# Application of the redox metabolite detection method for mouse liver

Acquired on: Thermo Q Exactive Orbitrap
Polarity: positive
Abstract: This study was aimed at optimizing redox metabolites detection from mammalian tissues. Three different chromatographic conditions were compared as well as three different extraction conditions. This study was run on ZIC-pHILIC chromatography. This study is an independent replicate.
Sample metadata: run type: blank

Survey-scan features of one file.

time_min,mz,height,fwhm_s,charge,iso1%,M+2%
0.92,200.201,2.2e4,21,-,-,-
0.95,109.101,2.5e4,17,-,-,-
0.95,378.260,2.4e4,21,-,-,-
0.95,638.570,2.3e4,14,-,-,-
0.97,466.410,2.7e4,44,-,-,-
0.97,277.237,2.4e4,17,-,-,-
0.97,477.324,2.2e4,12,-,-,-
0.97,626.534,2.2e4,8,-,-,-
1.02,179.997,2.4e4,17,-,-,-
1.05,908.857,2.5e4,11,-,-,-
1.05,87.092,2.4e4,15,-,-,-
1.05,356.221,2.3e4,15,-,-,-
1.05,197.154,2.2e4,21,-,-,-
1.05,155.047,2.2e4,12,-,-,-
1.07,293.174,2.5e4,15,-,-,-
1.07,189.149,2.5e4,45,-,-,-
1.07,249.206,2.3e4,23,-,-,-
1.07,195.088,2.2e4,14,-,-,-
1.10,600.468,2.7e4,27,-,-,-
1.10,185.154,2.5e4,9,-,-,-
1.10,405.299,2.2e4,14,-,-,-
1.12,154.086,2.6e4,18,-,-,-
1.12,764.674,2.1e4,18,-,-,-
1.15,492.453,2.5e4,21,-,-,-
1.15,294.263,2.3e4,15,-,-,-
1.15,445.120,2.3e4,20,-,-,-
1.15,142.086,2.2e4,8,-,-,-
1.17,191.128,2.4e4,17,-,-,-
1.17,464.143,2.2e4,11,-,-,-
1.20,217.107,2.6e4,75,-,-,-
1.20,160.181,2.1e4,18,-,-,-
1.22,130.154,2.6e4,36,-,-,-
1.22,783.724,2.6e4,39,-,-,-
1.22,239.128,2.4e4,50,-,-,-
1.25,346.310,2.7e4,26,-,-,-
1.25,109.101,2.3e4,11,-,-,-
1.27,319.284,2.3e4,23,-,-,-
1.32,280.162,2.6e4,18,-,-,-
1.32,360.311,2.5e4,11,-,-,-
1.35,891.818,2.6e4,32,-,-,-
1.35,116.016,1.9e4,23,-,-,-
1.37,127.075,2.7e4,59,-,-,-
1.40,793.709,2.6e4,36,-,-,-
1.40,180.087,2.5e4,32,-,-,-
1.40,320.315,2.1e4,9,-,-,-
1.40,521.439,2.0e4,15,-,-,-
1.42,141.051,2.3e4,15,-,-,-
1.45,741.678,2.2e4,12,-,-,-
1.47,183.138,2.2e4,12,-,-,-
1.50,362.369,2.6e4,14,-,-,-
1.50,234.149,2.5e4,8,-,-,-
1.52,489.304,2.4e4,21,-,-,-
1.52,535.265,2.4e4,41,-,-,-
1.52,202.922,2.3e4,29,-,-,-
1.52,288.253,2.2e4,8,-,-,-
1.55,220.177,2.7e4,35,-,-,-
1.55,127.112,2.6e4,18,-,-,-
1.57,807.724,2.5e4,11,-,-,-
1.57,178.131,2.4e4,18,-,-,-
1.57,277.237,2.4e4,23,-,-,-
1.60,142.086,2.7e4,29,-,-,-
1.60,888.799,2.6e4,50,-,-,-
1.60,483.408,2.4e4,14,-,-,-
1.60,111.092,2.4e4,29,-,-,-
1.60,736.541,2.1e4,17,-,-,-
1.62,226.097,2.7e4,12,-,-,-
1.62,638.570,2.2e4,9,-,-,-
1.62,157.122,1.9e4,12,-,-,-
1.62,517.389,1.9e4,8,-,-,-
1.65,272.258,2.5e4,23,-,-,-
1.67,708.512,2.4e4,8,-,-,-
1.67,294.264,2.2e4,20,-,-,-
1.70,445.334,2.6e4,12,-,-,-
1.70,256.175,2.5e4,35,-,-,-
1.70,346.310,2.3e4,15,-,-,-
1.70,174.205,2.1e4,18,-,-,-
1.70,229.199,2.0e4,18,-,-,-
1.72,314.146,2.6e4,36,-,-,-
1.72,296.243,2.3e4,14,-,-,-
1.72,376.059,2.3e4,18,-,-,-
1.72,187.180,2.1e4,12,-,-,-
1.75,126.091,2.4e4,23,-,-,-
1.75,235.154,2.0e4,12,-,-,-
1.78,927.817,2.6e4,48,-,-,-
1.78,448.350,2.5e4,20,-,-,-
1.78,344.892,2.4e4,11,-,-,-
1.78,338.341,2.0e4,6,-,-,-
1.83,926.267,2.6e4,6,-,-,-
1.83,461.272,2.5e4,14,-,-,-
1.85,371.162,2.2e4,12,-,-,-
1.85,708.511,2.2e4,11,-,-,-
1.88,496.420,2.7e4,24,-,-,-
1.90,91.054,2.5e4,17,-,-,-
1.90,230.175,2.3e4,8,-,-,-
1.90,288.253,1.9e4,17,-,-,-
1.95,224.185,2.4e4,14,-,-,-
1.95,123.080,2.3e4,41,-,-,-
1.98,376.060,2.2e4,9,-,-,-
2.00,181.122,2.6e4,53,-,-,-
2.00,144.175,2.5e4,38,-,-,-
2.00,405.300,2.3e4,21,-,-,-
2.00,304.205,2.1e4,14,-,-,-
2.00,416.215,1.9e4,6,-,-,-
2.03,767.692,2.3e4,27,-,-,-
2.03,96.044,2.3e4,18,-,-,-
2.03,300.201,2.1e4,12,-,-,-
2.03,79.021,2.0e4,14,-,-,-
2.03,221.074,1.9e4,11,-,-,-
2.05,107.967,2.2e4,11,-,-,-
2.08,906.256,2.4e4,15,-,-,-
2.10,183.102,2.6e4,51,-,-,-
2.10,195.088,2.1e4,24,-,-,-
2.10,131.086,2.0e4,11,-,-,-
2.13,279.180,2.7e4,12,-,-,-
2.15,891.817,2.4e4,18,-,-,-
2.15,478.389,2.0e4,17,-,-,-
2.18,196.126,2.5e4,18,-,-,-
2.20,183.138,2.4e4,12,-,-,-
2.20,411.179,2.2e4,24,-,-,-
2.20,197.154,2.1e4,18,-,-,-
2.20,708.511,2.0e4,23,-,-,-
2.23,293.195,2.3e4,12,-,-,-
2.23,252.188,1.7e4,14,-,-,-
2.25,314.146,2.5e4,9,-,-,-
2.25,376.305,2.5e4,42,-,-,-
2.25,392.373,2.5e4,9,-,-,-
2.25,764.673,2.5e4,9,-,-,-
2.25,103.956,2.3e4,14,-,-,-
2.25,329.159,2.2e4,35,-,-,-
2.28,492.454,2.6e4,8,-,-,-
2.30,461.272,2.4e4,20,-,-,-
2.30,239.128,2.0e4,12,-,-,-
2.30,638.570,1.9e4,11,-,-,-
2.33,482.272,2.4e4,30,-,-,-
2.33,666.601,1.9e4,14,-,-,-
2.35,340.268,2.4e4,36,-,-,-
2.35,201.232,2.1e4,12,-,-,-
2.38,158.118,2.3e4,45,-,-,-
2.38,249.206,2.3e4,27,-,-,-
2.43,164.136,2.6e4,42,-,-,-
2.43,436.304,2.5e4,24,-,-,-
2.43,229.199,2.3e4,29,-,-,-
2.45,226.097,2.6e4,53,-,-,-
2.45,300.201,2.5e4,6,-,-,-
2.45,261.121,2.4e4,15,-,-,-
2.45,279.180,2.4e4,17,-,-,-
2.45,439.382,2.1e4,14,-,-,-
2.48,111.092,2.6e4,20,-,-,-
2.48,483.408,2.3e4,35,-,-,-
2.48,259.190,1.8e4,12,-,-,-
2.50,196.126,2.6e4,15,-,-,-
2.50,464.143,2.6e4,20,-,-,-
2.50,212.149,2.5e4,21,-,-,-
2.50,344.892,2.4e4,39,-,-,-
2.50,88.022,2.0e4,23,-,-,-
2.50,180.087,2.0e4,11,-,-,-
2.53,107.967,2.3e4,17,-,-,-
2.55,182.165,2.3e4,18,-,-,-
2.55,191.128,2.1e4,11,-,-,-
2.58,115.075,2.6e4,18,-,-,-
2.58,195.088,2.2e4,14,-,-,-
2.58,166.107,2.2e4,17,-,-,-
2.58,145.985,1.6e4,9,-,-,-
2.60,127.075,2.6e4,62,-,-,-
2.60,123.080,2.5e4,26,-,-,-
2.60,118.069,2.4e4,30,-,-,-
2.60,181.122,2.4e4,66,-,-,-
2.60,329.159,2.3e4,45,-,-,-
2.60,314.146,2.3e4,14,-,-,-
2.60,128.071,1.9e4,17,-,-,-
2.63,445.334,2.4e4,15,-,-,-
2.63,833.240,2.3e4,11,-,-,-
2.63,432.387,2.2e4,17,-,-,-
2.66,178.131,2.2e4,12,-,-,-
2.71,361.222,2.5e4,41,-,-,-
2.71,174.112,2.3e4,15,-,-,-
2.71,461.272,2.1e4,15,-,-,-
2.73,239.128,2.6e4,12,-,-,-
2.73,574.494,2.6e4,6,-,-,-
2.73,200.201,2.3e4,27,-,-,-
2.73,277.180,2.1e4,14,-,-,-
2.73,169.086,2.0e4,14,-,-,-
2.76,847.755,2.4e4,9,-,-,-
2.76,425.364,2.4e4,30,-,-,-
2.76,125.107,2.2e4,18,-,-,-
2.78,372.319,2.5e4,14,-,-,-
2.78,197.154,2.2e4,41,-,-,-
2.78,229.199,2.1e4,15,-,-,-
2.81,934.873,2.6e4,42,-,-,-
2.81,898.782,2.5e4,26,-,-,-
2.81,179.997,2.4e4,20,-,-,-
2.81,217.107,2.3e4,29,-,-,-
2.81,234.149,2.3e4,33,-,-,-
2.81,436.304,2.1e4,9,-,-,-
2.83,371.162,2.5e4,26,-,-,-
2.83,144.175,2.5e4,18,-,-,-
2.83,183.149,2.4e4,12,-,-,-
2.83,261.121,2.3e4,18,-,-,-
2.86,351.329,2.6e4,15,-,-,-
2.86,273.253,2.6e4,21,-,-,-
2.86,155.047,2.4e4,23,-,-,-
2.86,229.086,2.4e4,15,-,-,-
2.86,154.086,2.4e4,11,-,-,-
2.86,191.128,2.1e4,8,-,-,-
2.86,416.215,2.1e4,44,-,-,-
2.88,81.045,2.1e4,14,-,-,-
2.88,405.299,1.9e4,35,-,-,-
2.96,118.065,2.7e4,169,-,-,-
2.96,600.467,2.6e4,44,-,-,-
2.96,686.200,2.4e4,24,-,-,-
2.96,872.767,2.3e4,29,-,-,-
2.96,174.112,2.2e4,8,-,-,-
2.96,126.128,1.9e4,12,-,-,-
2.98,128.143,2.6e4,8,-,-,-
2.98,658.509,2.5e4,18,-,-,-
2.98,285.200,2.2e4,11,-,-,-
2.98,166.107,2.1e4,15,-,-,-
2.98,388.342,2.1e4,12,-,-,-
3.01,540.447,2.4e4,12,-,-,-
3.01,227.175,1.7e4,15,-,-,-
3.03,445.120,2.7e4,15,-,-,-
3.03,411.179,2.6e4,39,-,-,-
3.06,287.221,2.5e4,66,-,-,-
3.06,195.138,2.4e4,9,-,-,-
3.06,464.143,2.2e4,8,-,-,-
3.08,123.080,2.2e4,20,-,-,-
3.08,153.127,2.2e4,32,-,-,-
3.08,178.131,2.2e4,26,-,-,-
3.13,461.272,2.3e4,27,-,-,-
3.13,138.055,2.2e4,9,-,-,-
3.13,220.199,2.2e4,14,-,-,-
3.13,490.400,2.2e4,27,-,-,-
3.16,135.080,2.6e4,11,-,-,-
3.16,180.044,1.8e4,23,-,-,-
3.21,377.325,2.3e4,11,-,-,-
3.23,344.891,2.1e4,18,-,-,-
3.26,169.086,2.5e4,18,-,-,-
3.26,122.060,2.5e4,9,-,-,-
3.26,352.305,2.2e4,11,-,-,-
3.28,235.154,2.5e4,23,-,-,-
3.28,288.253,2.4e4,24,-,-,-
3.28,832.238,2.3e4,12,-,-,-
3.28,238.180,2.2e4,20,-,-,-
3.28,230.175,2.2e4,15,-,-,-
3.28,242.222,1.9e4,14,-,-,-
3.31,839.785,2.1e4,26,-,-,-
3.33,193.159,2.5e4,54,-,-,-
3.33,128.071,2.3e4,44,-,-,-
3.33,638.570,2.1e4,14,-,-,-
3.33,640.585,1.8e4,9,-,-,-
3.33,793.709,1.7e4,11,-,-,-
3.36,166.107,2.3e4,20,-,-,-
3.36,713.646,2.2e4,14,-,-,-
3.36,159.138,2.2e4,23,-,-,-
3.38,174.112,2.6e4,18,-,-,-
3.38,111.092,2.2e4,9,-,-,-
3.38,131.118,1.5e4,14,-,-,-
3.41,140.107,1.8e4,14,-,-,-
3.43,314.146,2.5e4,45,-,-,-
3.43,122.096,2.1e4,26,-,-,-
3.43,143.082,1.8e4,12,-,-,-
3.46,164.136,2.5e4,30,-,-,-
3.46,860.767,2.2e4,12,-,-,-
3.46,411.179,2.2e4,30,-,-,-
3.46,193.002,2.1e4,23,-,-,-
3.46,234.134,1.8e4,11,-,-,-
3.48,81.045,2.6e4,17,-,-,-
3.48,405.299,2.4e4,27,-,-,-
3.48,527.434,2.0e4,12,-,-,-
3.51,217.107,2.7e4,36,-,-,-
3.51,357.147,2.3e4,17,-,-,-
3.51,180.102,2.0e4,20,-,-,-
3.51,124.076,2.0e4,12,-,-,-
3.51,183.138,1.7e4,12,-,-,-
3.54,300.201,2.2e4,11,-,-,-
3.54,154.086,2.1e4,26,-,-,-
3.54,170.118,1.8e4,17,-,-,-
3.56,710.628,2.4e4,56,-,-,-
3.59,197.154,2.4e4,33,-,-,-
3.59,299.053,1.9e4,17,-,-,-
3.61,847.755,2.5e4,24,-,-,-
3.61,793.708,2.4e4,11,-,-,-
3.61,189.149,2.4e4,9,-,-,-
3.61,708.512,2.4e4,23,-,-,-
3.61,319.078,2.0e4,8,-,-,-
3.64,343.188,2.4e4,24,-,-,-
3.64,445.120,2.3e4,45,-,-,-
3.66,436.304,2.7e4,21,-,-,-
3.66,926.813,2.6e4,21,-,-,-
3.66,126.091,2.4e4,14,-,-,-
3.66,155.047,1.9e4,12,-,-,-
3.69,477.397,2.6e4,27,-,-,-
3.69,149.013,2.5e4,77,-,-,-
3.69,769.708,2.3e4,15,-,-,-
3.69,351.329,1.9e4,15,-,-,-
3.71,122.060,2.7e4,21,-,-,-
3.71,153.127,2.5e4,15,-,-,-
3.71,223.064,2.3e4,18,-,-,-
3.71,686.200,2.2e4,17,-,-,-
3.71,87.044,2.2e4,15,-,-,-
3.71,393.290,1.9e4,14,-,-,-
3.74,116.071,2.4e4,18,-,-,-
3.74,767.693,2.4e4,14,-,-,-
3.74,129.139,2.3e4,24,-,-,-
3.74,177.112,2.2e4,8,-,-,-
3.76,128.071,2.2e4,29,-,-,-
3.76,220.177,2.1e4,21,-,-,-
3.81,658.509,2.6e4,21,-,-,-
3.81,157.122,2.4e4,18,-,-,-
3.84,256.175,2.3e4,15,-,-,-
3.84,131.118,1.8e4,11,-,-,-
3.89,195.138,2.2e4,30,-,-,-
3.89,166.107,1.9e4,17,-,-,-
3.91,220.199,2.6e4,33,-,-,-
3.91,249.206,2.4e4,30,-,-,-
3.91,272.258,2.2e4,32,-,-,-
3.91,191.128,2.2e4,11,-,-,-
3.91,189.149,2.1e4,23,-,-,-
3.94,181.122,2.5e4,26,-,-,-
3.94,769.709,2.1e4,9,-,-,-
3.94,79.021,2.0e4,14,-,-,-
3.96,340.267,2.3e4,26,-,-,-
3.99,376.305,2.6e4,38,-,-,-
3.99,866.811,2.6e4,26,-,-,-
3.99,626.534,2.6e4,57,-,-,-
3.99,344.892,2.6e4,41,-,-,-
3.99,158.190,2.3e4,23,-,-,-
4.01,832.238,1.9e4,14,-,-,-
4.06,405.300,2.3e4,24,-,-,-
4.09,411.179,2.6e4,51,-,-,-
4.09,839.785,2.6e4,33,-,-,-
4.09,496.420,2.4e4,33,-,-,-
4.09,145.986,2.4e4,23,-,-,-
4.09,270.279,2.1e4,23,-,-,-
4.09,355.224,2.0e4,9,-,-,-
4.09,155.047,2.0e4,14,-,-,-
4.09,288.253,1.9e4,18,-,-,-
4.11,157.122,2.3e4,17,-,-,-
4.11,319.078,2.1e4,14,-,-,-
4.11,527.434,1.9e4,15,-,-,-
4.14,217.107,2.4e4,15,-,-,-
4.14,356.222,2.3e4,32,-,-,-
4.14,284.294,2.2e4,53,-,-,-
4.14,292.284,2.1e4,17,-,-,-
4.14,248.142,2.0e4,23,-,-,-
4.16,835.756,2.7e4,48,-,-,-
4.16,483.408,2.6e4,24,-,-,-
4.16,156.102,2.1e4,15,-,-,-
4.19,238.099,2.4e4,21,-,-,-
4.19,860.767,1.9e4,12,-,-,-
4.21,131.086,2.3e4,14,-,-,-
4.21,212.149,2.1e4,18,-,-,-
4.21,157.086,1.6e4,12,-,-,-
4.24,122.060,2.5e4,24,-,-,-
4.24,713.646,2.0e4,11,-,-,-
4.26,239.128,2.5e4,45,-,-,-
4.26,177.112,2.1e4,18,-,-,-
4.29,469.392,2.3e4,23,-,-,-
4.29,478.388,2.2e4,12,-,-,-
4.29,223.064,1.9e4,15,-,-,-
4.31,238.180,2.3e4,21,-,-,-
4.31,422.384,2.2e4,21,-,-,-
4.31,91.054,2.0e4,26,-,-,-
4.31,87.044,1.7e4,20,-,-,-
4.34,174.112,2.2e4,42,-,-,-
4.39,376.060,2.4e4,20,-,-,-
4.39,549.412,2.1e4,21,-,-,-
4.42,234.149,2.6e4,45,-,-,-
4.42,539.164,2.6e4,29,-,-,-
4.42,898.781,2.4e4,20,-,-,-
4.42,126.091,1.8e4,17,-,-,-
4.44,169.086,2.4e4,26,-,-,-
4.44,483.408,1.9e4,8,-,-,-
4.47,293.196,2.7e4,17,-,-,-
4.47,143.082,2.3e4,21,-,-,-
4.47,180.087,2.0e4,41,-,-,-
4.49,272.258,2.6e4,14,-,-,-
4.52,115.075,2.7e4,103,-,-,-
4.52,477.397,2.6e4,41,-,-,-
4.52,181.122,2.5e4,18,-,-,-
4.52,129.139,2.4e4,8,-,-,-
4.52,195.088,2.2e4,14,-,-,-
4.52,377.325,1.7e4,20,-,-,-
4.54,74.060,2.6e4,81,-,-,-
4.54,527.435,2.5e4,14,-,-,-
4.54,177.112,2.4e4,9,-,-,-
4.54,153.127,2.2e4,50,-,-,-
4.54,352.305,2.2e4,20,-,-,-
4.57,404.309,2.5e4,20,-,-,-
4.57,185.154,2.3e4,14,-,-,-
4.57,166.107,2.1e4,11,-,-,-
4.57,122.096,1.9e4,24,-,-,-
4.57,156.102,1.8e4,12,-,-,-
4.59,853.801,2.6e4,27,-,-,-
4.59,304.205,2.5e4,53,-,-,-
4.59,116.016,2.5e4,17,-,-,-
4.59,128.143,2.3e4,29,-,-,-
4.59,145.985,2.2e4,21,-,-,-
4.59,159.065,2.0e4,14,-,-,-
4.59,425.214,1.8e4,14,-,-,-
